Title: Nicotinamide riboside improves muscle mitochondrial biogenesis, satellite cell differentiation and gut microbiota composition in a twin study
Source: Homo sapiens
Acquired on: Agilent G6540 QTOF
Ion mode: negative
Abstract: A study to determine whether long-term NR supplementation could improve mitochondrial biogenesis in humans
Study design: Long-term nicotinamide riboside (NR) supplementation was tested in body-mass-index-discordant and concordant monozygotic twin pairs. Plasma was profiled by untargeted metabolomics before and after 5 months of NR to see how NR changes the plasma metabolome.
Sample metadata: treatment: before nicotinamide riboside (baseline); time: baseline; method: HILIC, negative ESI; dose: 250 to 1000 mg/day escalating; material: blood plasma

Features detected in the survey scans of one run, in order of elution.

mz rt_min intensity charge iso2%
504.999 9.61 7.7e2 - -
454.993 9.61 7.7e2 - -
424.991 9.62 9.4e2 - -
487.001 9.62 7.9e2 - -
584.999 9.62 7.6e2 - -
268.987 9.63 1.0e3 - -
470.994 9.65 7.9e2 - -
402.999 9.66 7.6e2 - -
435.005 9.68 8.9e2 - -
458.989 9.68 7.6e2 - -
440.998 9.69 8.7e2 - -
314.990 9.70 8.6e2 - -
358.994 9.72 8.9e2 - -
228.991 9.73 8.3e2 - -
294.986 9.75 8.6e2 - -
530.995 9.75 8.1e2 - -
638.991 9.77 7.8e2 - -
350.992 9.78 9.2e2 - -
490.996 9.78 8.9e2 - -
341.000 9.78 8.8e2 - -
382.999 9.79 1.0e3 - -
396.994 9.79 9.1e2 - -
464.999 9.80 7.9e2 - -
506.994 9.82 7.7e2 - -
735.012 9.83 8.6e2 - -
416.999 9.84 9.1e2 - -
176.998 9.84 8.8e2 - -
482.995 9.84 8.1e2 - -
376.995 9.84 7.7e2 - -
358.996 9.85 1.0e3 - -
438.994 9.85 8.6e2 - -
420.997 9.85 8.5e2 - -
452.994 9.85 7.7e2 - -
432.994 9.85 7.6e2 - -
324.994 9.86 1.0e3 - -
356.997 9.86 9.5e2 - -
300.993 9.86 9.2e2 - -
268.987 9.86 8.4e2 - -
456.994 9.86 7.6e2 - -
376.988 9.88 9.6e2 - -
